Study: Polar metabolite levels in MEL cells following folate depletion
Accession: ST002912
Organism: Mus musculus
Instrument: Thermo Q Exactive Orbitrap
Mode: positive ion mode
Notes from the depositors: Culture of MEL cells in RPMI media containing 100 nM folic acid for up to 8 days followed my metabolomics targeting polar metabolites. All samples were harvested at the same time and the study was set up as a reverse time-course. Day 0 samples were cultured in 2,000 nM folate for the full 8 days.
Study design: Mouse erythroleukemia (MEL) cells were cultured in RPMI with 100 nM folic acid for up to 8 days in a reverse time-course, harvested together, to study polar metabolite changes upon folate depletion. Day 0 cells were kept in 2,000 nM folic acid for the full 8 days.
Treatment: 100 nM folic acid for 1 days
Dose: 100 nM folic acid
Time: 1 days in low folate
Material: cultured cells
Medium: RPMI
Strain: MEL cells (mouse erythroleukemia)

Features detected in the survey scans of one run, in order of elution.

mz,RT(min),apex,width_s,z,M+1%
714.976,13.64,4.7e5,42,-,-
835.257,13.64,1.7e5,7,-,-
793.647,13.64,7.9e4,10,-,-
780.064,13.64,7.8e4,15,-,-
217.191,13.64,7.2e4,187,-,-
933.344,13.66,1.9e5,12,-,-
933.581,13.66,1.3e5,15,-,-
171.186,13.66,1.2e5,122,-,-
933.700,13.66,6.3e4,6,-,-
130.086,13.69,3.9e5,18,-,-
141.139,13.69,2.7e5,329,-,-
991.804,13.69,1.7e5,12,-,-
793.444,13.69,8.7e4,15,-,-
952.631,13.69,7.5e4,16,-,-
216.631,13.69,7.1e4,19,-,-
881.661,13.69,6.8e4,6,-,-
835.310,13.71,1.2e5,10,-,-
991.866,13.71,8.1e4,9,-,-
933.521,13.74,1.3e5,22,-,-
933.286,13.74,9.7e4,19,-,-
199.091,13.74,7.0e4,21,-,-
857.268,13.76,1.3e5,6,-,-
154.124,13.79,2.4e5,18,-,-
991.742,13.79,1.2e5,13,-,-
128.071,13.79,1.1e5,31,-,-
90.095,13.79,1.1e5,18,-,-
84.081,13.79,7.0e4,19,-,-
135.088,13.79,6.4e4,16,-,-
154.130,13.79,5.9e4,18,-,-
212.212,13.81,3.3e5,202,-,-
933.405,13.81,2.5e5,9,-,-
933.463,13.81,1.9e5,9,-,-
149.013,13.81,9.5e4,64,-,-
659.672,13.81,6.9e4,10,-,-
881.493,13.81,6.0e4,6,-,-
167.154,13.84,3.2e5,247,-,-
933.640,13.84,8.5e4,10,-,-
143.154,13.89,3.1e5,344,-,-
991.677,13.89,8.0e4,6,-,-
857.669,13.89,6.8e4,6,-,-
881.602,13.91,6.9e4,10,-,-
835.151,13.91,6.5e4,7,-,-
793.643,13.94,1.4e5,6,-,-
197.017,13.94,8.8e4,104,-,-
185.184,13.94,6.9e4,48,-,-
991.800,13.96,8.6e4,10,-,-
715.141,13.99,9.9e4,6,-,-
793.594,14.04,7.5e4,10,-,-
96.957,14.04,5.9e4,94,-,-
991.866,14.06,1.1e5,9,-,-
202.921,14.06,9.6e4,52,-,-
991.616,14.06,6.9e4,9,-,-
162.929,14.08,1.2e5,60,-,-
708.510,14.08,7.2e4,13,-,-
145.170,14.11,1.1e5,267,-,-
933.169,14.11,8.2e4,7,-,-
144.927,14.11,6.7e4,63,-,-
175.110,14.16,6.5e5,7,-,-
184.181,14.16,5.8e5,297,-,-
70.065,14.16,2.9e5,7,-,-
175.107,14.16,1.7e5,15,-,-
175.106,14.16,1.3e5,7,-,-
708.800,14.16,9.0e4,6,-,-
114.055,14.16,6.3e4,7,-,-
245.222,14.16,5.9e4,6,-,-
175.131,14.18,1.8e5,9,-,-
175.056,14.18,1.6e5,6,-,-
138.105,14.18,1.4e5,6,-,-
779.881,14.18,1.3e5,6,-,-
779.336,14.18,1.3e5,15,-,-
185.165,14.18,8.1e4,49,-,-
175.181,14.21,1.8e5,12,-,-
714.393,14.23,1.6e5,7,-,-
157.108,14.23,1.2e5,20,-,-
857.266,14.23,1.2e5,7,-,-
253.096,14.23,1.0e5,23,-,-
91.743,14.23,8.5e4,15,-,-
158.081,14.23,7.2e4,6,-,-
175.058,14.26,2.5e5,7,-,-
857.366,14.26,1.2e5,15,-,-
292.197,14.26,1.1e5,18,-,-
116.107,14.26,7.9e4,24,-,-
933.816,14.26,7.6e4,6,-,-
70.065,14.28,5.7e5,12,-,-
112.087,14.28,5.5e5,20,-,-
116.071,14.28,4.3e5,28,-,-
245.233,14.28,3.4e5,49,-,-
138.105,14.28,3.2e5,6,-,-
129.113,14.28,2.6e5,6,-,-
184.130,14.28,1.7e5,23,-,-
157.133,14.28,1.5e5,323,-,-
136.103,14.28,1.3e5,23,-,-
558.986,14.28,1.2e5,18,-,-
148.108,14.28,1.2e5,20,-,-
128.101,14.28,1.1e5,22,-,-
218.186,14.28,9.4e4,64,-,-
156.149,14.28,9.3e4,329,-,-
213.066,14.28,8.6e4,25,-,-
198.001,14.28,8.2e4,106,-,-
231.076,14.28,7.6e4,9,-,-
